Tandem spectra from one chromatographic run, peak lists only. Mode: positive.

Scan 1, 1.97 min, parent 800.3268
280.096  100; 540.212  21; 410.154  11; 283.105  4

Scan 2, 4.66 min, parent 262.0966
262.097  100; 217.076  25

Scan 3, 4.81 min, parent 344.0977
344.099  100; 139.084  73; 196.096  21

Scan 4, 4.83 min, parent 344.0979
344.100  100; 139.085  78; 196.094  22

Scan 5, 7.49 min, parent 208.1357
183.091  100; 142.065  80; 70.065  48; 195.079  39

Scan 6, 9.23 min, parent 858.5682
585.365  100; 512.313  43; 312.160  42; 330.170  27; 555.368  25; 397.213  13; 384.205  9; 348.181  7; 399.228  7; 468.300  7; 411.228  6; 313.163  5

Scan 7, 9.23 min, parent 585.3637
555.367  100; 312.160  81; 330.170  60; 348.182  30; 282.162  23; 300.173  17; 313.163  13; 512.311  11; 230.058  7; 225.091  6; 211.077  5

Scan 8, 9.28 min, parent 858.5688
585.366  100; 312.160  46; 512.314  44; 330.171  28; 555.369  26; 397.214  15; 384.205  9; 348.182  8; 468.300  7; 411.229  6; 399.229  6; 313.163  6; 283.170  4

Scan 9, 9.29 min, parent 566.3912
296.195  100; 179.128  25; 223.142  23; 244.215  18; 211.118  11; 266.197  10; 297.198  9; 157.146  6

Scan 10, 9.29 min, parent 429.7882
244.214  100; 157.146  51; 312.160  35; 330.170  29; 227.212  20; 86.060  18; 282.162  13; 348.182  13; 100.075  10; 300.172  10; 211.075  9; 230.059  8; 198.067  6; 214.181  5; 128.106  5

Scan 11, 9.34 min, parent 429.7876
244.215  100; 157.146  45; 312.160  29; 330.171  26; 227.212  25; 86.060  17; 282.162  12; 114.091  10; 300.172  8; 211.076  6; 73.052  6; 198.067  5

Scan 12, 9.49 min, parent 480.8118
313.204  100; 244.215  45; 344.210  44; 414.208  31; 432.219  19; 322.209  10; 251.141  9

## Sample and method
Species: Burkholderia cenocepacia
Acquired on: impact II
Medium: LB
Strain: K56-2
Extract: ethyl acetate liquid-liquid
Time: 48 h
Dose: 30 uM
Project: Burkholderia trimethoprim SCFM2vsLB
Accession: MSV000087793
